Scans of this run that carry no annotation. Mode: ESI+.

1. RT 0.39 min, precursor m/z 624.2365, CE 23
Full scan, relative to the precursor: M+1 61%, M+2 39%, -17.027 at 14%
(551.8389,81) (495.0402,78) (369.1229,85) (295.1033,81) (221.0834,100) (148.1333,70) (148.0058,76) (145.0588,82) (79.8864,76)

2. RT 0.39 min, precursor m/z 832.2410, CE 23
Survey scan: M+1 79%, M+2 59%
(593.5656,9) (429.0890,12) (415.0400,13) (355.0705,100) (299.0618,27) (281.0529,11) (239.0948,16) (221.0844,17) (128.8709,9)

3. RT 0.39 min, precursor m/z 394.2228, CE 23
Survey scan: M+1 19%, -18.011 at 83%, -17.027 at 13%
(351.3549,96) (334.9771,96) (184.0812,100) (64.9774,98)

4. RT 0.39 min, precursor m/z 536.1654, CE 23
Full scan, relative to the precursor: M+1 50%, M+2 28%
(503.1099,37) (451.5158,27) (447.1663,26) (415.0351,56) (315.8778,22) (305.8017,23) (299.0615,100) (298.1343,27) (283.2878,27) (281.0511,41) (202.0889,45) (193.9397,24) (141.9316,24) (137.1135,26)

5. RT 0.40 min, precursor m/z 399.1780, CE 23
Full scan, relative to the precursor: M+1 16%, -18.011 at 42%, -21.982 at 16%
(399.1777,100) (330.7404,2) (320.7588,3) (312.8419,3) (250.8789,3) (214.8104,3) (192.9368,3) (137.8204,2) (120.9096,2) (115.9281,2) (74.0398,3)

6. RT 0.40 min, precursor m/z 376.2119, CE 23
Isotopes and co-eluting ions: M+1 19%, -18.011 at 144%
(269.9419,60) (202.0658,100) (179.8288,60) (113.9616,67) (111.9112,62) (62.0378,72)

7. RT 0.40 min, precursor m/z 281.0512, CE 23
(281.0515,100) (254.0484,41) (196.0682,37) (88.0702,36) (64.9629,50) (62.0022,42)

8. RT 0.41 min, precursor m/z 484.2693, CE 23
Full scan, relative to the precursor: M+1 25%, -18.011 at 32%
(290.1544,83) (198.0275,81) (172.1355,100) (110.8913,86) (94.0629,81)

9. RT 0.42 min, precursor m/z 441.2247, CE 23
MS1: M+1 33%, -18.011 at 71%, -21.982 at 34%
(441.2247,100) (379.9523,4) (359.0419,4) (242.0910,4) (210.2097,4) (162.8472,5) (74.9697,4) (73.9729,4)

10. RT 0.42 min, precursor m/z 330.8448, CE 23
(291.3571,100) (169.8082,96) (112.9351,86) (88.0521,94)

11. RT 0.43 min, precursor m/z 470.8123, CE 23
(402.8410,100) (363.4232,93) (347.0608,92) (190.1500,85) (144.1239,84) (132.0345,86) (110.9797,91) (110.9451,81) (77.0204,93) (68.9026,97)

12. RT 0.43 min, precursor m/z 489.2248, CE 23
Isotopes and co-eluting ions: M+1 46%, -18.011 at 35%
(489.2254,100) (400.9856,8) (248.7321,7) (159.0997,8) (119.9089,7) (106.9858,7)

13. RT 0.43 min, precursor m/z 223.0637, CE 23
(223.0635,100) (139.1447,15) (77.0615,15)

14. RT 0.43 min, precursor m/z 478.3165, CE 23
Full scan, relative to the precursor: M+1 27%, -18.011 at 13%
(474.7719,91) (247.0065,100) (233.4676,76) (161.1547,75) (133.7078,80) (57.6439,94) (54.7574,92)

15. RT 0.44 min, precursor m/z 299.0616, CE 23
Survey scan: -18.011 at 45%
(299.0622,100) (275.9373,41) (230.1527,52) (225.1277,71) (211.1327,48) (104.1342,51)

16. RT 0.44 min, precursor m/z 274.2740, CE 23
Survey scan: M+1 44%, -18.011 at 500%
(274.2740,100) (201.1133,8) (167.4430,8) (129.6366,7) (113.5501,8) (85.4819,7) (82.5395,8) (70.4553,9) (69.1395,8) (67.4131,7) (64.3907,7) (60.0396,8) (58.6010,7)

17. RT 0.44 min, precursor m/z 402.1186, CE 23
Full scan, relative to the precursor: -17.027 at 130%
(352.5500,100) (98.4110,82) (91.2443,78) (88.4374,81) (65.7974,78) (58.6565,91) (50.5139,93)

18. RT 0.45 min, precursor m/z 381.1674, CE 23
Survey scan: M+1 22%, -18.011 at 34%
(381.1668,100) (339.9709,7) (148.8897,6)

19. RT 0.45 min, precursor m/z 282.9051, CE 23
(193.1745,100) (168.4574,100) (107.6139,87) (98.3770,97) (87.7135,91) (70.3427,97) (60.6547,96) (59.3245,89)

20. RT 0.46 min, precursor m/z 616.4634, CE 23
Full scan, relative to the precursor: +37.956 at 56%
(596.7225,98) (329.9402,89) (311.0394,100) (248.1096,85) (93.1067,94) (75.0907,89)

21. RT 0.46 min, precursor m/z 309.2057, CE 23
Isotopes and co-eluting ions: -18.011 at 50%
(253.9009,84) (174.8269,93) (169.8611,84) (138.7581,88) (129.3607,100) (77.8518,81) (71.5401,86) (69.1626,81) (65.7277,75) (59.6531,91) (58.4694,88)

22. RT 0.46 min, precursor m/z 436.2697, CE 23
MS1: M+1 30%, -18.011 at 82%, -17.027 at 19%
(237.2865,100) (145.6377,95) (144.3685,88) (135.5396,93) (123.8366,86) (123.5451,91) (109.5946,93) (82.7800,88) (69.6076,92) (69.2480,89) (68.0721,86) (57.3368,90) (55.6857,90) (50.5342,89)

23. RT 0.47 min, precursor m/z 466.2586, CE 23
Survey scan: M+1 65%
(286.7407,93) (250.8118,86) (103.9620,100) (97.9501,69) (67.9967,62)

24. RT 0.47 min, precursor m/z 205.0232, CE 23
(205.0230,100) (166.9244,13) (88.9780,28)

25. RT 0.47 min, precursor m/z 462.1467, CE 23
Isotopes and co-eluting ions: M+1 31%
(407.8269,100) (117.0978,96) (87.0866,91) (68.0317,91) (61.0239,99)

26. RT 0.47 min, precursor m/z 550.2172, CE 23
(382.1661,100) (313.8243,96) (291.3036,84) (269.9898,97) (207.0600,90) (125.1603,83)

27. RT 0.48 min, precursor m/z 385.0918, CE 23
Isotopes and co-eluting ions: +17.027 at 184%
(385.0922,100) (271.8073,16) (221.2201,13) (182.8891,15) (111.0837,14) (109.0259,15) (98.1227,14) (57.0439,16) (53.0287,15)

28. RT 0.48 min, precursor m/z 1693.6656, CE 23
(1488.9524,100) (1334.0254,97) (1259.6378,93) (1119.5624,91) (669.9636,80) (581.0316,92) (476.8454,85) (280.2245,85) (181.5962,89) (154.6755,82) (151.6701,88)

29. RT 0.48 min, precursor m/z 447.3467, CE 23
(216.2609,100) (176.6975,95) (172.6425,94) (166.8333,93) (152.3927,91) (89.9966,87) (75.8393,93) (72.7612,91) (57.2183,93) (54.7996,92) (50.7928,90) (50.5442,87)

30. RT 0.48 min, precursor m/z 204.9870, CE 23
(204.9869,100) (168.0970,9) (94.0113,12) (88.9782,19) (78.9510,9)

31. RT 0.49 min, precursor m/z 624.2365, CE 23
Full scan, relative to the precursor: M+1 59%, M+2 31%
(553.3478,86) (502.0799,66) (445.8421,100) (342.6540,68) (292.3331,65) (100.0763,74)

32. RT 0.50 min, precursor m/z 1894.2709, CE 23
(1800.0411,98) (1601.0656,85) (1571.9330,100) (1190.1007,76) (1020.6596,70) (650.5466,91) (535.2365,88) (263.2989,92) (227.5185,66) (221.2332,75) (171.1632,73)

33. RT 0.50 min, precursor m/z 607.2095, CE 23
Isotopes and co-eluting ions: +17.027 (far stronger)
(357.0804,100) (175.8345,85) (116.6993,93) (73.8894,93) (70.2101,89)

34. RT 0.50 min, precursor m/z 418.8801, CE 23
(336.1245,94) (260.8200,88) (233.8214,84) (205.2345,100)

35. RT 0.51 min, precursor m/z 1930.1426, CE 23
(981.8453,100) (908.1301,85) (746.4000,82) (518.3843,100)

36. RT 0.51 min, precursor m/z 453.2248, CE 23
(453.2233,100) (451.5504,36) (426.7400,34) (393.1723,31) (179.8917,36)

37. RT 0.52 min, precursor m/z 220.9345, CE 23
(90.9767,100) (90.8592,28) (56.0776,28)

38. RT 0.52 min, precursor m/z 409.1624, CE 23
(409.1602,100) (318.7916,42) (283.8643,22) (254.0613,25) (194.1926,22) (122.0066,20) (106.1233,24)

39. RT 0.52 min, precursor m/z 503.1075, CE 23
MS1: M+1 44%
(498.6580,22) (491.4695,21) (415.0367,56) (329.9402,20) (327.0011,21) (299.0602,100) (281.0509,38) (244.2086,21) (239.0944,20) (190.2195,20) (167.0549,28) (154.8607,21) (97.9152,20) (65.9979,21)

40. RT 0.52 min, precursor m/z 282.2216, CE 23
(282.2220,100) (280.2536,30) (127.0324,26) (79.9676,25)

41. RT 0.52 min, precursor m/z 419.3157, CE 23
(354.1097,53) (282.9061,56) (202.0888,100) (116.8524,47) (88.0835,44) (80.0067,50) (53.9498,43)

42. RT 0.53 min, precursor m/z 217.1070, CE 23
(217.1065,100) (178.7881,19) (156.1361,18) (155.0702,39) (149.9492,22) (131.0780,21) (131.0719,25) (130.9102,19) (70.0607,22)

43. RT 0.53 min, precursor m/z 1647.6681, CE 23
(1458.4366,93) (1198.0560,100) (840.4920,83) (730.8290,87) (584.0443,86) (487.3503,81) (456.7627,89) (283.4396,79) (217.4440,97) (157.8461,98) (154.2854,88) (152.6005,82)

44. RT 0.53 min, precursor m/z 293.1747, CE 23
(279.8590,97) (206.2093,97) (141.3777,100) (136.7984,87) (110.1849,94) (95.5496,91) (85.8033,97) (83.8489,87) (78.1617,99) (77.0170,95) (73.8001,94)

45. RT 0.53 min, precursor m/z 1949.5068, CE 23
(193.3051,100)

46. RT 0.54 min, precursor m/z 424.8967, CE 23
(412.8406,86) (364.4245,100) (183.1343,82)

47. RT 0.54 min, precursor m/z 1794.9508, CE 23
(1614.1969,98) (1369.8979,100) (454.3445,93) (417.8270,100) (382.2558,90) (347.5145,92) (210.2468,93) (178.9216,82)

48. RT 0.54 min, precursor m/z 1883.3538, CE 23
(1366.9456,70) (1333.5984,73) (1284.7728,78) (1214.4084,77) (1136.9060,96) (1085.0728,73) (911.1592,61) (883.1605,74) (729.0526,73) (492.9476,68) (460.9172,75) (286.3719,79) (202.0658,100) (183.3475,65)

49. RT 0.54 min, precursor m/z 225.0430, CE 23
(225.0433,100) (161.0601,22) (111.1438,27) (103.0886,23) (82.0939,20)

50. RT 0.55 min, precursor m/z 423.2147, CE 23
(423.2147,100) (386.4305,8) (377.9424,8) (266.3154,9) (140.9860,8) (53.0235,8)

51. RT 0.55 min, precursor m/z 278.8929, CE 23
(99.0594,98) (85.9857,93) (78.9956,100) (72.9882,92)

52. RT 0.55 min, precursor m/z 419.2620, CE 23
(275.8250,88) (197.9070,100) (145.9601,90) (66.8931,87)

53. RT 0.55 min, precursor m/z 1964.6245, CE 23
(1154.4471,93) (968.7731,92) (809.6552,89) (718.4278,98) (449.0136,100) (394.2739,83) (351.9890,85) (332.5533,80) (281.3563,90) (235.5596,89) (204.2824,77) (150.3329,78)

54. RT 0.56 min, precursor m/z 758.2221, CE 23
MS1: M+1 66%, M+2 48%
(503.1072,53) (429.0885,71) (415.0359,46) (359.0283,34) (355.0713,42) (341.0188,11) (299.0618,100) (295.1031,9) (281.0514,37) (239.0956,16) (225.0431,8) (221.0849,16) (167.0558,15) (149.0451,7)

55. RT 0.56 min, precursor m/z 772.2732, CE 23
(357.1969,78) (248.8523,62) (239.0952,100) (107.9669,75) (95.8674,72) (83.9558,59)

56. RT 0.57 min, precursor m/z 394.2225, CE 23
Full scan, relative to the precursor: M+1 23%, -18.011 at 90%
(356.9761,81) (123.1664,100) (121.0284,96) (98.0544,83)

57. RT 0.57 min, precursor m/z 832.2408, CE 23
(800.9316,9) (754.1102,9) (489.0552,10) (459.6541,9) (429.0879,13) (415.0368,17) (359.0300,10) (355.0703,100) (299.0620,25) (281.0510,12) (239.0956,13) (221.0846,13) (202.0888,15) (172.0600,9)

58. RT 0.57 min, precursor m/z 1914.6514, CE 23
(1656.2250,91) (1600.7723,92) (565.5574,78) (509.1080,79) (348.7937,80) (332.5286,91) (251.5305,90) (215.4002,100) (205.8028,95)

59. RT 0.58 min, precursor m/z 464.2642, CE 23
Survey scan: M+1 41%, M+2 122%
(321.1528,85) (303.1589,99) (272.0792,80) (242.8870,84) (113.8568,100)

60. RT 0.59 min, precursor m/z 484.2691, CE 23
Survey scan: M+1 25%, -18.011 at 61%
(283.9017,95) (256.1375,87) (145.8247,100) (133.9875,94) (90.0491,100)

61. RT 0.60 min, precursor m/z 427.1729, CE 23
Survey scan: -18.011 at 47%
(427.1716,100) (260.2245,16) (177.0670,15) (130.0766,16) (114.9961,15) (100.0790,17) (88.9776,16) (87.0170,16) (56.0484,14)

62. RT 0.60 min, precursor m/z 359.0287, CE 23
(167.1027,95) (164.0772,92) (109.9819,87) (84.9390,100)

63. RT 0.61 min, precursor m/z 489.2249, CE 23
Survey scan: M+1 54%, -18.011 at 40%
(489.2249,100) (485.4516,9) (460.8214,8) (417.4531,9) (233.7511,9) (210.9566,8) (155.8270,9) (134.0400,8) (102.9466,7) (74.0530,9) (63.9704,8)

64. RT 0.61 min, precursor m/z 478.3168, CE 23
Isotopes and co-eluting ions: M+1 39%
(334.8189,100) (208.1360,88) (115.9271,98) (108.8898,83) (66.0881,86)

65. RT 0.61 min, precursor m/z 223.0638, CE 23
(223.0631,100) (202.0657,22) (125.0882,15) (113.1352,16) (95.1034,16) (79.9985,17)

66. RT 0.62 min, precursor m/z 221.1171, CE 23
(221.1172,100) (140.0082,5) (90.9767,18) (54.9704,5)

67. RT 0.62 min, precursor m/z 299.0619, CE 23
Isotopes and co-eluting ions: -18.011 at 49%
(299.0616,100) (160.0527,47) (113.0144,43) (60.0458,43) (57.9262,44)

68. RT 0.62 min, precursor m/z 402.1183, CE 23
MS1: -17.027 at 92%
(380.8279,72) (372.0851,79) (306.3194,80) (204.0274,100) (166.8181,63) (87.0855,86) (56.9170,70)

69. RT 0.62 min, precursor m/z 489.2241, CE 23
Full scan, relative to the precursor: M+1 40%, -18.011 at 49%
(474.1796,93) (330.1088,85) (278.0740,81) (247.7513,83) (240.8220,78) (186.1477,91) (109.9271,100) (69.0495,80)

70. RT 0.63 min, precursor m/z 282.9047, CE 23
(281.1882,77) (162.7624,84) (144.2691,100) (124.5033,75) (100.0759,71) (86.6855,69) (56.6643,82)

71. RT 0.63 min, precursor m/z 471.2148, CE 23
(471.2154,100) (202.0889,48) (125.9044,22) (108.9116,22) (72.0440,24)

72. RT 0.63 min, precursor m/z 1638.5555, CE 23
(1202.6505,90) (795.9948,85) (636.4073,100) (419.9659,86) (331.4529,87) (178.0110,92)

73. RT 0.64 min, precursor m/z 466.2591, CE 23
(361.1550,100) (289.8656,97) (268.0317,83) (220.8538,99) (218.1882,87) (207.8278,90) (166.1575,91) (147.9534,86) (102.9515,88)

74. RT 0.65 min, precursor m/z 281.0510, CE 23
(207.9450,100) (110.9948,98) (80.9254,99)

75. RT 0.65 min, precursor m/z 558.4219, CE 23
(240.4547,90) (213.0392,83) (120.5584,80) (113.1295,100) (104.3531,87) (102.4455,76) (85.5342,80) (84.1387,86) (75.8918,87) (75.7387,75)

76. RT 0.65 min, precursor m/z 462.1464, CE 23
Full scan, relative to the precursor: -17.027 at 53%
(439.1224,89) (94.9870,99) (61.0113,95) (54.0070,100)

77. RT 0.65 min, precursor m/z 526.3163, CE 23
(312.2344,96) (142.9441,100) (111.9751,86) (100.0651,90) (87.0733,91) (57.9238,84)

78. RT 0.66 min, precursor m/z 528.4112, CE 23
(496.5875,64) (435.7534,70) (382.9384,73) (313.8245,71) (309.2232,74) (236.0866,72) (211.1588,69) (147.0226,68) (100.0951,67) (65.0757,100)

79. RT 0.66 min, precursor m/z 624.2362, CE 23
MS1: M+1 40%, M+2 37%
(523.9120,93) (465.4985,94) (371.7602,100) (239.0945,91) (174.0534,90)

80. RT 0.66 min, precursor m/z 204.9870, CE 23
(204.9869,100) (120.0983,12) (88.0954,12) (83.9689,10)

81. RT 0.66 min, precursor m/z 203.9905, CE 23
(203.9906,100) (116.1539,14)

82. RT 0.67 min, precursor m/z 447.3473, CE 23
(429.1460,100) (224.7987,93) (93.1178,86) (66.9467,78) (62.0723,81)

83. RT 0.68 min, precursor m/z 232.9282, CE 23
(78.8925,100)

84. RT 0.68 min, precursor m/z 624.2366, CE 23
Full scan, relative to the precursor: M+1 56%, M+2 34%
(599.8511,86) (518.0670,88) (413.7354,95) (288.0944,81) (213.0204,100) (161.9921,88) (99.9460,98) (92.0857,100)

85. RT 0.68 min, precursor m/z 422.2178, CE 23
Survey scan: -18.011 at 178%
(406.8689,82) (360.2955,73) (259.7186,76) (220.0474,75) (200.9546,92) (121.8788,100) (94.8547,77) (92.1219,98) (81.9410,77) (79.8801,64) (76.8832,75) (65.0835,71)

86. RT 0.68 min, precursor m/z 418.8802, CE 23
(412.0496,50) (395.3386,46) (252.1436,42) (202.0656,100) (165.9060,45) (139.9223,46)

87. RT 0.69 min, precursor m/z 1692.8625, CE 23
(768.0774,90) (739.2279,83) (738.5931,91) (697.2245,91) (434.4245,100) (288.5827,88) (222.0457,93) (196.9900,95) (174.0054,77) (162.4887,88)

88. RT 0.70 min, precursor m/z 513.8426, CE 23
(458.1964,88) (185.3546,83) (178.7083,83) (173.9743,90) (112.8415,100)

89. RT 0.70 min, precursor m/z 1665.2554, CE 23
(1544.2886,100) (1504.5902,86) (1155.1023,85) (1130.0223,89) (958.8265,79) (500.2839,98) (452.9232,84) (408.9247,78) (262.3038,76) (250.2531,69) (231.5332,73) (229.8230,74) (156.0192,77)

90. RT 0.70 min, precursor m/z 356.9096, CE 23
(229.0005,100) (207.8441,83) (85.1169,78) (70.0811,87) (67.9275,92)

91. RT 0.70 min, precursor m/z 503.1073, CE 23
(494.4072,37) (486.8793,38) (472.4064,40) (415.0370,93) (359.0284,44) (299.0615,100) (281.0512,49) (242.9149,39) (233.1489,35) (149.0444,37) (57.8950,33) (57.0429,33)

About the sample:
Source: Homo sapiens
Mass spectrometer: Thermo Orbitrap Exploris 240
Preparation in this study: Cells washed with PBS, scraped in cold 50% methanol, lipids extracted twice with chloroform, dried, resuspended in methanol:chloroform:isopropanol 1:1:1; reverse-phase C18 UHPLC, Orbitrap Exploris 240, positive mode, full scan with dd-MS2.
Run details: time: 48 hours post infection; treatment: HCMV infection (TB40/E-GFP); strain: HFF-hTERT fibroblasts; material: cultured fibroblast cells; sample source: Primary human fibroblast cells (HFF)
Data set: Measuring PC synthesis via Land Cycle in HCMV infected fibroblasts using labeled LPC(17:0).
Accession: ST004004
